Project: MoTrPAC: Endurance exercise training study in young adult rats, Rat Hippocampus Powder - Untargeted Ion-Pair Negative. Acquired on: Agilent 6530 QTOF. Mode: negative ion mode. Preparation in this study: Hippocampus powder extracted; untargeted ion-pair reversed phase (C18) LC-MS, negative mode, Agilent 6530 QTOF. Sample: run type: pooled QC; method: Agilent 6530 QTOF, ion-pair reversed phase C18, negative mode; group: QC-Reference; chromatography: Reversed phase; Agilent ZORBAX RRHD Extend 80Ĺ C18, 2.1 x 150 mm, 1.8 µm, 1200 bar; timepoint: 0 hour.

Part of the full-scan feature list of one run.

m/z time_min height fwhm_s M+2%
713.039 13.49 1.4e3 14 -
963.088 13.49 1.3e3 12 -
877.041 13.49 1.3e3 20 -
706.042 13.49 1.3e3 30 -
671.036 13.49 1.2e3 16 -
838.072 13.49 1.0e3 7 -
975.071 13.49 8.6e2 11 -
1019.051 13.49 6.8e2 11 -
843.051 13.50 2.2e3 13 -
815.049 13.50 1.9e3 45 102
793.051 13.50 1.9e3 14 -
841.043 13.50 1.8e3 24 -
683.035 13.50 1.6e3 25 -
631.032 13.50 1.3e3 41 -
637.020 13.50 1.2e3 17 -
728.041 13.50 1.1e3 24 -
660.050 13.50 1.1e3 13 -
613.028 13.50 1.0e3 14 -
700.031 13.50 9.8e2 6 -
959.077 13.50 8.5e2 12 -
934.072 13.50 8.1e2 10 -
802.037 13.50 8.0e2 12 -
1009.083 13.50 6.7e2 7 -
1003.055 13.50 6.2e2 10 -
869.058 13.52 2.2e3 49 -
821.050 13.52 1.9e3 40 -
769.040 13.52 1.8e3 9 -
753.038 13.52 1.7e3 11 -
862.066 13.52 1.5e3 7 -
673.041 13.52 1.3e3 10 -
596.003 13.52 1.0e3 10 -
782.055 13.52 9.1e2 9 -
789.047 13.54 2.3e3 34 -
791.045 13.54 2.0e3 39 -
833.051 13.54 1.9e3 24 -
837.052 13.54 1.7e3 38 -
855.038 13.54 1.6e3 8 108
917.054 13.54 1.2e3 30 -
692.039 13.54 1.1e3 9 -
937.071 13.54 1.0e3 13 -
720.044 13.54 9.4e2 15 -
674.055 13.54 8.6e2 10 -
946.069 13.54 7.4e2 12 -
527.014 13.54 6.1e2 7 -
765.042 13.55 1.9e3 39 -
733.040 13.55 1.8e3 43 -
731.031 13.55 1.5e3 16 -
804.052 13.55 1.4e3 38 -
814.051 13.55 1.3e3 28 -
893.056 13.55 1.3e3 18 -
830.055 13.55 1.2e3 26 -
643.033 13.55 1.2e3 12 -
929.073 13.55 1.2e3 8 -
711.042 13.55 1.2e3 5 -
718.031 13.55 1.0e3 9 -
902.046 13.55 9.7e2 7 -
860.055 13.55 8.6e2 14 -
904.062 13.55 7.7e2 9 -
747.042 13.57 2.0e3 33 -
709.038 13.57 1.7e3 34 -
669.035 13.57 1.6e3 41 -
661.039 13.57 1.5e3 9 -
778.050 13.57 1.5e3 22 -
887.058 13.57 1.4e3 12 -
931.059 13.57 1.3e3 25 -
667.025 13.57 1.3e3 26 -
740.032 13.57 1.2e3 20 -
510.132 13.57 1.1e3 5 -
925.057 13.57 1.1e3 29 -
796.051 13.57 1.1e3 21 -
658.049 13.57 1.1e3 10 -
635.031 13.57 1.0e3 17 -
688.055 13.57 9.2e2 7 -
951.057 13.57 7.5e2 7 -
607.026 13.57 7.4e2 6 -
775.044 13.59 2.1e3 29 -
823.050 13.59 2.1e3 28 93
819.052 13.59 1.9e3 22 -
811.050 13.59 1.9e3 35 -
779.045 13.59 1.9e3 25 -
863.059 13.59 1.8e3 21 -
695.035 13.59 1.8e3 30 109
781.045 13.59 1.7e3 20 -
879.065 13.59 1.6e3 28 -
702.058 13.59 1.5e3 4 -
875.059 13.59 1.5e3 38 -
813.056 13.59 1.5e3 23 -
895.069 13.59 1.4e3 7 -
677.030 13.59 1.4e3 16 -
897.063 13.59 1.3e3 14 -
756.046 13.59 1.3e3 28 -
913.066 13.59 1.3e3 12 -
935.064 13.59 1.2e3 23 -
915.051 13.59 1.2e3 21 -
919.049 13.59 1.2e3 25 -
941.061 13.59 1.2e3 26 -
929.060 13.59 1.1e3 9 -
872.036 13.59 1.1e3 10 -
532.112 13.59 1.1e3 8 -
621.052 13.59 9.6e2 11 -
467.286 13.59 8.8e2 20 -
617.086 13.59 8.6e2 6 -
638.033 13.59 8.6e2 9 -
704.064 13.59 8.4e2 6 -
760.107 13.59 6.7e2 9 -
652.023 13.59 6.6e2 10 -
787.047 13.60 2.2e3 37 -
797.043 13.60 2.0e3 24 89
759.041 13.60 1.7e3 51 -
769.052 13.60 1.6e3 20 -
703.045 13.60 1.5e3 9 -
846.058 13.60 1.4e3 33 -
449.149 13.60 1.4e3 6 -
724.036 13.60 1.3e3 11 -
657.030 13.60 1.3e3 9 -
852.058 13.60 1.0e3 28 -
945.067 13.60 1.0e3 5 -
928.059 13.60 9.9e2 11 -
623.020 13.60 9.9e2 7 -
653.018 13.60 8.5e2 9 -
958.079 13.60 7.2e2 13 -
783.039 13.62 1.9e3 12 -
723.038 13.62 1.8e3 17 -
873.055 13.62 1.7e3 21 -
839.049 13.62 1.6e3 33 -
842.054 13.62 1.6e3 11 -
725.029 13.62 1.6e3 10 -
726.042 13.62 1.4e3 38 -
889.060 13.62 1.4e3 13 -
673.031 13.62 1.3e3 20 -
899.055 13.62 1.3e3 37 -
822.054 13.62 1.2e3 22 -
700.038 13.62 1.2e3 12 -
866.059 13.62 1.1e3 7 -
647.025 13.62 1.0e3 11 -
649.021 13.62 1.0e3 15 -
641.019 13.62 1.0e3 8 -
672.043 13.62 9.9e2 13 -
682.030 13.62 8.8e2 21 -
979.056 13.62 8.3e2 23 -
713.033 13.64 1.8e3 14 -
817.061 13.64 1.8e3 9 -
763.041 13.64 1.8e3 35 -
843.058 13.64 1.7e3 13 -
891.060 13.64 1.5e3 36 -
786.055 13.64 1.4e3 38 -
885.069 13.64 1.3e3 21 -
685.048 13.64 1.2e3 16 -
554.007 13.64 1.2e3 8 -
774.056 13.64 1.2e3 13 -
949.065 13.64 1.1e3 25 -
920.070 13.64 9.3e2 22 -
648.032 13.64 8.4e2 11 -
727.034 13.65 2.2e3 53 -
777.041 13.65 2.0e3 39 -
953.047 13.65 1.9e3 50 43
445.201 13.65 1.9e3 6 -
771.051 13.65 1.7e3 26 -
853.053 13.65 1.7e3 22 -
689.041 13.65 1.7e3 24 -
701.032 13.65 1.6e3 15 -
851.055 13.65 1.5e3 26 -
903.064 13.65 1.5e3 15 -
767.044 13.65 1.5e3 16 -
792.056 13.65 1.4e3 8 -
893.067 13.65 1.3e3 11 -
884.070 13.65 1.2e3 7 -
605.020 13.65 1.2e3 8 -
732.038 13.65 1.1e3 8 -
824.072 13.65 1.0e3 9 -
619.022 13.65 1.0e3 25 -
680.030 13.65 1.0e3 10 -
676.058 13.65 9.1e2 25 -
963.063 13.65 8.7e2 6 -
951.079 13.65 8.6e2 6 -
631.031 13.65 7.8e2 8 -
629.059 13.65 7.5e2 11 -
362.159 13.67 2.2e3 8 -
769.031 13.67 2.1e3 10 -
743.041 13.67 1.9e3 9 -
921.062 13.67 1.3e3 22 -
746.043 13.67 1.3e3 16 -
982.025 13.67 1.2e3 44 -
734.048 13.67 1.1e3 39 -
926.058 13.67 1.1e3 14 -
948.064 13.67 9.8e2 21 -
884.058 13.67 9.6e2 23 -
934.060 13.67 7.0e2 5 -
801.049 13.69 1.9e3 34 -
751.034 13.69 1.8e3 22 -
826.051 13.69 1.7e3 19 -
865.057 13.69 1.6e3 30 -
737.041 13.69 1.6e3 17 -
770.053 13.69 1.6e3 12 -
831.056 13.69 1.6e3 30 -
761.043 13.69 1.5e3 27 -
693.042 13.69 1.4e3 26 -
722.041 13.69 1.3e3 10 -
901.063 13.69 1.3e3 37 -
651.025 13.69 1.3e3 23 -
